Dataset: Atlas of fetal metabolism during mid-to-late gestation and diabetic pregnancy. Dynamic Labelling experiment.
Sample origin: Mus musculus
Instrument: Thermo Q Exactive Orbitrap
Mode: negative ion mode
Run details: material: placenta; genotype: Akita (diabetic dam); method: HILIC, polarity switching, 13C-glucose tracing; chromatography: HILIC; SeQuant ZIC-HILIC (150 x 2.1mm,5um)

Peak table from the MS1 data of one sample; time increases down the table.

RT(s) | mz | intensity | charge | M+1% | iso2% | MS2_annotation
561 | 271.9992 | 2.3e5 | - | - | - |
564 | 146.0445 | 1.5e6 | 1 | 5 | - |
564 | 166.0531 | 1.4e6 | - | - | - |
564 | 128.0339 | 3.5e5 | 1 | 5 | - |
571 | 665.2125 | 1.2e6 | 1 | 28 | 8 |
574 | 172.9567 | 1.1e6 | - | - | - |
574 | 154.9460 | 8.5e5 | - | - | - |
574 | 232.9237 | 2.9e5 | - | - | - |
578 | 96.9585 | 5.6e5 | - | - | - |
582 | 88.9866 | 6.5e5 | - | - | - |
582 | 288.9489 | 2.4e5 | - | - | - |
582 | 303.0826 | 2.3e5 | - | - | - |
582 | 236.0225 | 2.3e5 | - | - | - |
585 | 184.9844 | 1.4e6 | 1 | 5 | - |
585 | 226.9408 | 2.4e5 | - | - | - |
585 | 282.9523 | 2.3e5 | - | - | - |
585 | 187.9945 | 2.3e5 | - | - | - |
588 | 588.0730 | 7.1e5 | 1 | 20 | 6 |
588 | 351.0557 | 6.8e5 | 1 | 16 | - |
591 | 611.1426 | 1.8e7 | 1 | 26 | 10 |
591 | 305.0679 | 5.4e6 | 2 | 25 | - |
591 | 94.9793 | 2.8e6 | - | - | - |
591 | 633.1244 | 1.3e6 | 1 | 26 | 11 |
591 | 709.1100 | 9.0e5 | 1 | 26 | 15 |
591 | 271.0565 | 6.5e5 | - | - | - |
591 | 289.0670 | 6.5e5 | - | - | - |
591 | 731.0922 | 3.7e5 | 1 | 29 | 16 |
591 | 272.0881 | 3.7e5 | - | - | - |
591 | 306.0661 | 3.4e5 | 2 | 28 | - |
591 | 655.1064 | 3.2e5 | 1 | 25 | 13 |
591 | 304.0600 | 2.4e5 | - | - | - |
594 | 96.9587 | 2.0e7 | 1 | 0 | 5 |
594 | 252.9139 | 1.9e6 | - | - | - |
594 | 174.9361 | 1.5e6 | - | - | - |
594 | 640.1378 | 1.3e6 | 1 | 23 | 7 |
594 | 216.9083 | 1.1e6 | - | - | - |
594 | 194.9263 | 9.6e5 | - | - | - |
594 | 118.9406 | 9.0e5 | - | - | - |
594 | 387.0340 | 3.6e5 | - | - | - |
594 | 827.2652 | 2.8e5 | 1 | 39 | 13 |
594 | 554.1211 | 2.3e5 | - | - | - |
598 | 261.0720 | 2.3e5 | - | - | - |
608 | 172.9566 | 1.5e6 | - | - | - |
608 | 154.9460 | 1.1e6 | - | - | - |
615 | 166.0530 | 1.5e6 | - | - | - |
615 | 232.9236 | 3.8e5 | - | - | - |
618 | 604.0678 | 3.1e6 | 1 | 24 | 11 |
618 | 94.9792 | 2.9e6 | - | - | - |
618 | 301.5304 | 7.3e5 | 2 | 24 | - |
618 | 607.0778 | 4.1e5 | 1 | 30 | 17 |
618 | 610.0877 | 3.6e5 | 1 | 13 | - |
618 | 626.0495 | 3.6e5 | 1 | 24 | 11 |
622 | 482.9594 | 1.3e6 | 1 | 10 | 4 |
622 | 442.0155 | 6.3e5 | 1 | 11 | - |
622 | 402.9935 | 2.6e5 | - | - | - |
632 | 535.0821 | 3.4e5 | 2 | 37 | - |
635 | 111.0073 | 4.7e6 | - | - | - |
635 | 112.0107 | 1.2e6 | 1 | 5 | 10 |
635 | 173.0078 | 6.8e5 | 1 | 19 | 13 |
635 | 113.0140 | 5.7e5 | - | - | - |
635 | 129.0179 | 5.7e5 | 1 | 18 | 10 |
635 | 87.0073 | 5.2e5 | - | - | - |
639 | 191.0184 | 2.2e7 | 1 | 20 | 16 |
639 | 294.9923 | 4.2e5 | 1 | 18 | 16 |
649 | 338.9874 | 1.6e6 | 1 | 11 | 6 |
649 | 166.0530 | 1.5e6 | - | - | - |
649 | 341.9974 | 2.6e5 | 1 | 10 | 8 |
662 | 166.0530 | 1.6e6 | - | - | - |
680 | 94.9792 | 2.8e6 | - | - | - |
683 | 194.9046 | 3.9e6 | - | - | - |
683 | 116.9271 | 3.3e6 | - | - | - |
683 | 272.8824 | 7.0e5 | - | - | - |
683 | 195.9045 | 6.3e5 | 1 | 6 | 3 |
683 | 521.9812 | 6.2e5 | 1 | 11 | - |
683 | 131.0811 | 3.3e5 | 1 | 6 | - |
683 | 117.9272 | 3.3e5 | 1 | 8 | - |
694 | 172.9566 | 1.6e6 | - | - | - |
701 | 166.0530 | 1.7e6 | - | - | - |
707 | 94.9792 | 3.0e6 | - | - | - |
734 | 323.1449 | 3.7e5 | 1 | 12 | - |
742 | 228.9307 | 3.4e5 | - | - | - |
745 | 162.9589 | 2.5e5 | - | - | - |
758 | 320.0612 | 8.1e5 | 1 | 13 | - |
758 | 302.0508 | 7.9e5 | 1 | 12 | - |
758 | 342.0429 | 2.7e5 | - | - | - | C11H13NNaO10-
758 | 240.0503 | 2.7e5 | - | - | - |
778 | 145.0967 | 8.2e6 | 1 | 7 | - |
778 | 313.1847 | 1.8e6 | 1 | 12 | 1 |
778 | 319.0622 | 4.0e5 | - | - | - |
778 | 185.0894 | 3.0e5 | 1 | 6 | - |
798 | 94.9792 | 3.1e6 | - | - | - |
801 | 166.0530 | 1.7e6 | - | - | - |
801 | 232.9236 | 4.2e5 | - | - | - |
814 | 173.1030 | 5.2e6 | 1 | 7 | - |
814 | 172.9566 | 2.0e6 | - | - | - |
814 | 195.0850 | 6.3e5 | 1 | 7 | - |
814 | 369.1965 | 2.8e5 | 1 | 14 | - |
814 | 235.0777 | 2.3e5 | 1 | 9 | - |
817 | 131.0811 | 2.2e6 | 1 | 5 | - |
817 | 154.9460 | 1.5e6 | - | - | - |
817 | 178.0583 | 4.4e5 | 1 | 7 | - |
821 | 94.9792 | 3.3e6 | - | - | - |
831 | 166.0530 | 1.8e6 | - | - | - |
874 | 94.9792 | 3.0e6 | - | - | - |
874 | 187.1187 | 4.1e5 | 1 | 7 | - |
904 | 94.9792 | 2.9e6 | - | - | - |
914 | 94.9792 | 3.1e6 | - | - | - |
971 | 94.9792 | 3.1e6 | - | - | - |
987 | 94.9916 | 1.1e6 | - | - | - |
997 | 166.0530 | 1.6e6 | - | - | - |
1095 | 94.9792 | 3.1e6 | - | - | - |
1099 | 94.9916 | 1.6e6 | - | - | - |
1112 | 314.8849 | 2.6e5 | - | - | - |
1115 | 166.0530 | 1.7e6 | - | - | - |
1118 | 170.9955 | 2.5e5 | - | - | - |
1128 | 94.9916 | 1.7e6 | - | - | - |
1141 | 254.9181 | 2.3e5 | - | - | - |
1144 | 166.0530 | 1.7e6 | - | - | - |
1157 | 94.9916 | 1.8e6 | - | - | - |
1157 | 166.0530 | 1.7e6 | - | - | - |
1161 | 94.9792 | 3.1e6 | - | - | - |
1164 | 94.9792 | 3.0e6 | - | - | - |
1203 | 94.9792 | 3.1e6 | - | - | - |
1206 | 94.9792 | 3.0e6 | - | - | - |
1219 | 166.0530 | 1.8e6 | - | - | - |
1246 | 250.9467 | 4.3e5 | - | - | - |
1259 | 94.9916 | 2.0e6 | - | - | - |
1269 | 328.9239 | 5.5e5 | - | - | - |
1272 | 406.9008 | 1.0e6 | 1 | 20 | 13 |
1291 | 154.9583 | 8.4e5 | - | - | - |
1291 | 172.9689 | 4.3e5 | - | - | - |
1294 | 94.9792 | 3.1e6 | - | - | - |
1321 | 166.0530 | 2.0e6 | - | - | - |
1324 | 94.9792 | 3.2e6 | - | - | - |
1327 | 120.9708 | 3.8e5 | - | - | - |
1337 | 166.0530 | 2.0e6 | - | - | - |
1367 | 100.9842 | 2.4e6 | 1 | 2 | - |
1370 | 612.7939 | 5.7e5 | 1 | 10 | - |
1370 | 367.8804 | 4.4e5 | - | - | - |
1370 | 824.7223 | 4.1e5 | 1 | 12 | - |
1370 | 347.8843 | 4.0e5 | - | - | - |
1370 | 718.7582 | 3.0e5 | - | - | - |
1370 | 930.6863 | 2.9e5 | - | - | - |
1374 | 162.9587 | 1.2e7 | 1 | 1 | 1 |
1374 | 122.9661 | 7.7e6 | 1 | 1 | 1 |
1374 | 140.9766 | 3.0e6 | 1 | 1 | 1 |
1374 | 400.8663 | 2.7e6 | 1 | 5 | 2 |
1374 | 106.0396 | 2.2e6 | 1 | 5 | 2 |
1374 | 109.0393 | 1.6e6 | 1 | 6 | - |
1374 | 83.0236 | 1.3e6 | 1 | 3 | - |
1374 | 440.8587 | 8.8e5 | 1 | 5 | - |
1374 | 171.9590 | 8.1e5 | - | - | - |
1374 | 166.9559 | 7.6e5 | - | - | - |
1374 | 184.9665 | 7.6e5 | - | - | - |
1374 | 96.9868 | 6.5e5 | - | - | - |
1374 | 122.0345 | 5.8e5 | - | - | - |
1374 | 148.0502 | 5.7e5 | - | - | - |
1374 | 134.0345 | 5.3e5 | 1 | 8 | 6 |
1374 | 132.0552 | 5.0e5 | - | - | - |
1374 | 506.8298 | 4.6e5 | 1 | 9 | - |
1374 | 98.0233 | 4.5e5 | - | - | - |
1374 | 136.0501 | 4.4e5 | 1 | 8 | - |
1374 | 107.0349 | 4.0e5 | - | - | - |
1374 | 91.0287 | 3.7e5 | - | - | - |
1374 | 107.0236 | 3.7e5 | - | - | - |
1374 | 125.0342 | 3.5e5 | - | - | - |
1374 | 111.0185 | 3.4e5 | - | - | - |
1374 | 105.0444 | 3.3e5 | - | - | - |
1374 | 108.0189 | 3.2e5 | - | - | - |
1374 | 137.0342 | 3.1e5 | - | - | - |
1374 | 121.0392 | 3.1e5 | - | - | - |
1374 | 86.0233 | 2.8e5 | - | - | - |
1374 | 95.0236 | 2.6e5 | - | - | - |
1374 | 110.0345 | 2.6e5 | - | - | - |
1374 | 113.0342 | 2.5e5 | - | - | - |
1374 | 82.0284 | 2.5e5 | - | - | - |
1374 | 145.0506 | 2.4e5 | - | - | - |
1374 | 164.0451 | 2.4e5 | - | - | - |
1374 | 120.0552 | 2.4e5 | - | - | - |
1374 | 99.0185 | 2.4e5 | - | - | - |
1374 | 150.0294 | 2.3e5 | - | - | - |
1374 | 130.0396 | 2.3e5 | - | - | - |
1377 | 228.9308 | 1.1e7 | 1 | 2 | 1 |
1377 | 94.9791 | 7.0e6 | - | - | - |
1377 | 188.9379 | 4.7e6 | 1 | 2 | 1 |
1377 | 334.8949 | 3.4e6 | 1 | 4 | 2 |
1377 | 294.9025 | 2.9e6 | 1 | 4 | 2 |
1377 | 268.9234 | 1.8e6 | 1 | 3 | 1 |
1377 | 206.9486 | 1.7e6 | 1 | 2 | 1 |
1377 | 76.9686 | 1.4e6 | - | - | - |
1377 | 277.9237 | 9.7e5 | 1 | 4 | - |
1377 | 312.9131 | 9.6e5 | 1 | 4 | - |
1377 | 237.9310 | 5.6e5 | - | - | - |
1377 | 116.9270 | 4.7e5 | - | - | - |
1377 | 145.9820 | 2.9e5 | - | - | - |
1377 | 135.9434 | 2.8e5 | - | - | - |
1377 | 202.9513 | 2.3e5 | - | - | - |
1380 | 283.2633 | 6.2e6 | 1 | 19 | 2 |
1380 | 255.2320 | 6.2e6 | 1 | 17 | 1 |
1380 | 325.1831 | 3.0e6 | 1 | 18 | - |
1380 | 311.1676 | 2.1e6 | 1 | 18 | 4 |
1380 | 172.9565 | 1.1e6 | - | - | - |
1380 | 95.9787 | 9.9e5 | - | - | - |
1380 | 235.1202 | 9.5e5 | 1 | 12 | - |
1380 | 339.1985 | 9.4e5 | 1 | 18 | - |
1380 | 134.9716 | 9.3e5 | - | - | - |
1380 | 154.9459 | 9.2e5 | - | - | - |
1380 | 96.9760 | 6.9e5 | - | - | - |
1380 | 254.9181 | 3.9e5 | - | - | - |
1380 | 250.9466 | 3.5e5 | - | - | - |
1380 | 281.2476 | 3.2e5 | - | - | - |
1380 | 172.9689 | 3.2e5 | - | - | - |
1380 | 194.9045 | 3.1e5 | - | - | - |
1380 | 206.0455 | 2.9e5 | - | - | - |
1380 | 194.9509 | 2.8e5 | - | - | - |
1380 | 312.0101 | 2.6e5 | - | - | - |
1380 | 156.9535 | 2.5e5 | - | - | - |
1380 | 297.1518 | 2.5e5 | - | - | - |
1380 | 148.9511 | 2.3e5 | - | - | - |
1384 | 166.0529 | 4.5e6 | - | - | - |
1384 | 135.9436 | 2.2e6 | 1 | 3 | 36 |
1384 | 94.9915 | 1.1e6 | - | - | - |
1384 | 154.9583 | 5.9e5 | - | - | - |
1384 | 136.9414 | 2.6e5 | - | - | - |
1387 | 336.3260 | 3.7e5 | 1 | 25 | - |
1456 | 94.9792 | 2.0e6 | - | - | - |
1487 | 94.9792 | 1.8e6 | - | - | - |
1525 | 94.9792 | 1.6e6 | - | - | - |
1579 | 94.9793 | 1.3e6 | - | - | - |
1603 | 94.9792 | 1.2e6 | - | - | - |
1623 | 94.9792 | 1.3e6 | - | - | - |
